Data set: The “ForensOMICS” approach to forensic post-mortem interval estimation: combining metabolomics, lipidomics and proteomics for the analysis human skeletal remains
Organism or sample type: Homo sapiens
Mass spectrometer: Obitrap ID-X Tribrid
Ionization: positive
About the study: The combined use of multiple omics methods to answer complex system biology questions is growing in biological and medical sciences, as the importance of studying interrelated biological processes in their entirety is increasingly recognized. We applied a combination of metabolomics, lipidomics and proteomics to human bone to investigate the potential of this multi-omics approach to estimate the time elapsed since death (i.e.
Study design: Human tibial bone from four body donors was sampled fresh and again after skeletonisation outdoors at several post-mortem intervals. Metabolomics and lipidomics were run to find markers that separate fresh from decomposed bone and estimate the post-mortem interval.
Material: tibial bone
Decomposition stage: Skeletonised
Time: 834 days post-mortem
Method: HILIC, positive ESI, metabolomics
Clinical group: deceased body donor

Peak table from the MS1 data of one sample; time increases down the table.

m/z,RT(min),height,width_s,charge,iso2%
673.2901,9.68,1.1e5,4,1,-
125.9858,9.68,9.8e4,43,-,-
341.1813,9.68,8.4e4,6,-,-
367.1973,9.68,7.1e4,7,-,-
244.2125,9.69,3.4e5,5,1,-
186.1231,9.69,1.8e5,4,-,-
477.2425,9.69,1.5e5,5,-,-
300.1658,9.69,8.7e4,5,-,-
465.2443,9.69,7.8e4,5,-,-
362.1793,9.69,7.6e4,7,-,-
355.1970,9.70,2.0e5,4,-,-
306.8936,9.70,8.5e4,12,-,-
126.0545,9.71,3.1e5,11,-,-
182.0894,9.71,2.1e5,5,-,-
328.1970,9.71,1.8e5,5,1,-
377.1793,9.71,1.5e5,5,-,-
526.2971,9.71,1.2e5,4,-,-
478.2386,9.71,9.8e4,4,-,-
625.3304,9.71,8.1e4,4,-,-
456.2574,9.71,8.1e4,3,-,-
322.1476,9.71,7.8e4,3,-,-
548.2790,9.71,6.9e4,7,-,-
309.1525,9.71,6.8e4,5,-,-
569.3133,9.71,6.7e4,7,-,-
580.2713,9.72,7.1e4,8,-,-
384.2238,9.72,6.6e4,7,-,-
230.0951,9.73,3.1e5,4,-,-
310.1476,9.73,8.4e4,6,-,-
344.1922,9.73,6.6e4,15,-,-
173.0915,9.76,2.6e5,4,1,-
372.2714,9.76,1.2e5,4,-,-
407.2007,9.77,2.4e5,3,-,-
418.2056,9.77,1.6e5,6,-,-
350.1793,9.77,1.5e5,8,-,-
366.1745,9.77,1.4e5,10,-,-
336.1632,9.77,1.2e5,5,-,-
260.1597,9.77,1.1e5,4,-,-
561.2741,9.77,9.9e4,8,1,-
329.1922,9.77,8.2e4,5,-,-
351.1633,9.77,8.0e4,8,-,-
